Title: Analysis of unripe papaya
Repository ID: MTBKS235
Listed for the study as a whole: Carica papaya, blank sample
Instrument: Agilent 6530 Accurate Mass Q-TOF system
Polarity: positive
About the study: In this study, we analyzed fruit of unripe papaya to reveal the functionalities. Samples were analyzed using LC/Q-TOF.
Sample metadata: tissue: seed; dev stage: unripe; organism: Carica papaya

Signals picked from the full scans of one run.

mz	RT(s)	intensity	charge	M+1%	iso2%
276.160	104	1.2e3	-	-	-
218.099	104	1.2e3	-	-	-
188.173	105	3.0e3	-	-	-
308.115	105	2.2e3	-	-	-
300.117	105	1.9e3	-	-	-
131.089	105	1.5e3	-	-	-
243.099	105	1.3e3	-	-	-
318.127	105	3.9e3	-	-	-
215.091	105	2.4e3	-	-	-
116.070	105	2.0e3	-	-	-
319.151	105	1.6e3	-	-	-
224.047	105	1.4e3	-	-	-
181.088	105	1.4e3	-	-	-
304.148	106	3.6e3	1	22	-
338.181	106	1.5e3	-	-	-
248.060	106	1.2e3	-	-	-
144.063	106	1.7e3	-	-	-
223.023	107	4.0e3	-	-	-
194.032	107	3.2e3	-	-	-
236.903	107	2.8e3	-	-	-
390.942	107	2.0e3	-	-	-
347.121	107	1.6e3	-	-	-
302.061	107	3.1e3	-	-	-
352.814	107	2.3e3	-	-	-
336.842	107	1.9e3	-	-	-
420.953	107	1.6e3	-	-	-
410.981	107	1.6e3	-	-	-
642.827	107	1.5e3	-	-	-
306.985	107	1.2e3	-	-	-
488.786	107	4.0e3	1	21	60
404.825	107	3.0e3	-	-	-
315.948	107	2.4e3	-	-	-
399.908	107	1.8e3	-	-	-
586.871	107	1.8e3	-	-	-
483.868	107	1.7e3	-	-	-
658.703	107	1.3e3	-	-	-
265.109	107	3.8e3	-	-	-
334.989	107	3.2e3	-	-	-
572.747	107	2.3e3	-	-	-
656.711	107	2.0e3	-	-	-
651.792	107	1.9e3	-	-	-
740.672	107	1.4e3	-	-	-
202.030	108	1.5e3	-	-	-
574.745	108	1.5e3	-	-	-
696.670	108	1.4e3	-	-	-
406.824	108	1.3e3	-	-	-
588.868	108	1.2e3	-	-	-
418.951	108	3.2e3	-	-	-
670.833	108	1.8e3	-	-	-
502.910	108	1.6e3	-	-	-
567.830	108	1.4e3	-	-	-
780.634	108	1.2e3	-	-	-
694.676	108	2.5e3	-	-	-
358.833	108	2.5e3	-	-	-
545.729	108	2.4e3	-	-	-
374.899	108	1.7e3	-	-	-
656.706	108	1.7e3	-	-	-
276.869	108	2.2e3	-	-	-
444.792	108	2.1e3	-	-	-
778.636	108	2.0e3	-	-	-
862.599	108	2.0e3	1	27	69
190.910	108	2.0e3	-	-	-
612.713	108	1.7e3	-	-	-
1049.501	108	1.3e3	-	-	-
946.563	108	1.3e3	-	-	-
528.750	109	3.5e3	-	-	-
610.714	109	2.9e3	-	-	-
1046.495	109	2.9e3	1	66	-
1130.458	109	2.2e3	1	63	-
1216.427	109	1.9e3	-	-	-
837.601	109	1.8e3	-	-	-
836.592	109	1.5e3	-	-	-
210.881	109	1.5e3	-	-	-
357.247	109	1.5e3	-	-	-
1005.523	109	1.4e3	-	-	-
948.560	109	1.4e3	-	-	-
462.763	109	3.9e3	-	-	-
220.039	109	2.6e3	-	-	-
418.041	109	1.3e3	-	-	-
601.761	109	1.2e3	-	-	-
632.769	110	2.4e3	-	-	-
612.795	110	2.5e3	-	-	-
528.837	110	2.1e3	-	-	-
444.877	110	1.8e3	-	-	-
360.917	110	1.7e3	-	-	-
490.874	110	1.2e3	-	-	-
574.830	110	1.2e3	-	-	-
558.832	110	4.0e3	-	-	-
474.870	110	3.6e3	-	-	-
644.788	110	2.6e3	-	-	-
726.754	110	1.3e3	-	-	-
464.850	110	1.3e3	-	-	-
644.875	110	3.8e3	-	-	-
464.936	110	3.4e3	-	-	-
382.091	110	2.5e3	-	-	-
308.946	110	1.6e3	-	-	-
322.954	110	1.3e3	-	-	-
351.969	111	2.8e3	-	-	-
478.953	111	2.7e3	-	-	-
181.961	111	2.7e3	-	-	-
490.973	111	2.6e3	-	-	-
562.916	111	2.3e3	-	-	-
634.947	111	2.0e3	-	-	-
660.978	111	1.9e3	-	-	-
363.008	111	1.8e3	-	-	-
492.965	111	1.6e3	-	-	-
212.848	111	1.4e3	-	-	-
676.972	111	1.3e3	-	-	-
530.927	111	1.2e3	-	-	-
192.996	111	2.7e3	-	-	-
506.967	111	1.9e3	-	-	-
383.082	111	1.5e3	-	-	-
735.007	111	3.1e3	-	-	-
341.029	111	2.8e3	-	-	-
555.045	111	2.7e3	-	-	-
336.948	111	2.7e3	-	-	-
363.003	111	2.7e3	-	-	-
550.092	111	2.2e3	-	-	-
711.036	111	1.6e3	-	-	-
382.978	111	1.5e3	-	-	-
665.055	111	1.4e3	-	-	-
681.067	111	1.3e3	-	-	-
344.904	111	1.2e3	-	-	-
541.029	111	3.9e3	-	-	-
355.041	111	2.8e3	-	-	-
385.041	111	2.5e3	-	-	-
201.034	111	2.4e3	-	-	-
325.038	111	2.3e3	1	34	31
555.051	111	2.2e3	-	-	-
452.912	111	2.2e3	-	-	-
509.060	111	1.8e3	-	-	-
373.024	111	1.7e3	-	-	-
636.938	111	1.6e3	-	-	-
693.086	111	1.4e3	-	-	-
466.927	111	1.4e3	-	-	-
168.008	112	3.3e3	-	-	-
339.053	112	2.7e3	-	-	-
325.035	112	2.6e3	1	30	28
289.079	112	2.2e3	-	-	-
369.054	112	2.0e3	-	-	-
207.205	112	1.3e3	-	-	-
298.990	112	3.0e3	-	-	-
155.040	112	2.8e3	-	-	-
174.893	112	1.9e3	-	-	-
419.134	112	3.9e3	-	-	-
319.032	112	3.4e3	-	-	-
337.169	112	3.2e3	-	-	-
169.055	112	2.5e3	-	-	-
324.127	112	2.1e3	-	-	-
543.120	112	1.6e3	-	-	-
276.046	112	1.6e3	-	-	-
318.124	112	1.5e3	-	-	-
449.142	112	3.6e3	-	-	-
326.126	112	2.5e3	-	-	-
150.075	112	2.1e3	-	-	-
194.099	112	1.6e3	-	-	-
306.056	112	1.6e3	-	-	-
306.111	112	1.2e3	-	-	-
435.138	113	2.6e3	-	-	-
302.096	113	2.1e3	-	-	-
455.115	113	1.6e3	-	-	-
251.123	113	1.5e3	-	-	-
304.079	113	1.5e3	-	-	-
312.130	113	2.0e3	-	-	-
290.066	113	2.0e3	-	-	-
203.100	113	1.3e3	-	-	-
479.124	113	2.3e3	-	-	-
317.085	113	2.3e3	-	-	-
70.029	113	2.2e3	-	-	-
420.136	113	1.4e3	-	-	-
631.153	113	1.2e3	-	-	-
317.091	113	2.7e3	-	-	-
302.099	113	1.7e3	-	-	-
461.180	114	2.5e3	-	-	-
303.084	114	2.3e3	-	-	-
465.116	114	2.1e3	-	-	-
625.198	114	1.5e3	-	-	-
464.146	114	2.1e3	-	-	-
495.101	114	1.6e3	-	-	-
284.080	114	3.7e3	-	-	-
413.089	114	2.8e3	-	-	-
331.094	114	2.1e3	-	-	-
407.103	114	1.8e3	-	-	-
493.138	114	1.2e3	-	-	-
238.089	114	2.8e3	-	-	-
429.070	114	1.7e3	-	-	-
284.077	115	3.4e3	-	-	-
260.094	115	2.4e3	-	-	-
399.072	115	2.0e3	-	-	-
563.225	115	1.8e3	-	-	-
336.087	115	1.3e3	-	-	-
265.106	115	3.9e3	-	-	-
250.091	115	3.8e3	-	-	-
477.162	115	3.5e3	-	-	-
211.069	115	3.0e3	-	-	-
211.071	115	2.7e3	-	-	-
349.103	115	1.9e3	-	-	-
561.129	115	1.6e3	-	-	-
739.255	115	3.4e3	1	42	-
274.107	115	2.1e3	-	-	-
